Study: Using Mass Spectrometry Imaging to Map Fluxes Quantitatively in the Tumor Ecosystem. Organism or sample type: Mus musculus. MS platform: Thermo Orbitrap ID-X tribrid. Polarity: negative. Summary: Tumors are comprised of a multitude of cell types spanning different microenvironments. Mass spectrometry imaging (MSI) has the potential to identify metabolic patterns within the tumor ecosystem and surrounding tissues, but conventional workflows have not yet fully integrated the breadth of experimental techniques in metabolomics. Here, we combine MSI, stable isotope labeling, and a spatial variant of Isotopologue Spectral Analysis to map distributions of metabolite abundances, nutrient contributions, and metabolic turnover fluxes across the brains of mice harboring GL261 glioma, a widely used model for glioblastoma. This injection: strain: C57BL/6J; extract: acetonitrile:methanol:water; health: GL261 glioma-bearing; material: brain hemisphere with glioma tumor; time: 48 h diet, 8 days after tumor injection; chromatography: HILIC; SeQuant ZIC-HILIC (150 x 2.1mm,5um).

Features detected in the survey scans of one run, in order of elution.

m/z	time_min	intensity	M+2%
263.071	5.76	4.3e3	-
99.009	5.76	3.9e3	-
176.929	5.76	3.7e3	-
87.004	5.76	3.1e3	-
155.002	5.76	3.0e3	-
166.957	5.76	3.0e3	-
275.936	5.76	2.6e3	-
162.982	5.76	2.6e3	-
157.014	5.76	2.6e3	-
572.077	5.76	2.1e3	-
116.960	5.76	2.0e3	-
134.973	5.76	1.8e3	-
235.954	5.79	3.3e4	-
232.925	5.79	2.0e4	-
89.024	5.79	1.5e4	-
336.899	5.79	1.3e4	12
272.884	5.79	1.1e4	-
174.957	5.79	9.6e3	-
293.176	5.79	9.4e3	-
276.932	5.79	9.3e3	-
131.035	5.79	8.3e3	-
173.957	5.79	8.1e3	-
310.902	5.79	7.3e3	-
364.985	5.79	7.1e3	-
198.954	5.79	6.6e3	-
100.986	5.79	6.4e3	-
116.072	5.79	6.1e3	-
292.892	5.79	6.0e3	-
270.812	5.79	5.9e3	-
382.995	5.79	5.2e3	-
78.967	5.79	5.0e3	-
313.931	5.79	4.8e3	-
414.876	5.79	4.4e3	28
215.050	5.79	4.0e3	-
174.955	5.79	3.9e3	-
396.865	5.79	3.7e3	-
390.982	5.79	3.3e3	-
442.963	5.79	3.2e3	-
180.067	5.79	3.1e3	-
233.924	5.79	3.0e3	-
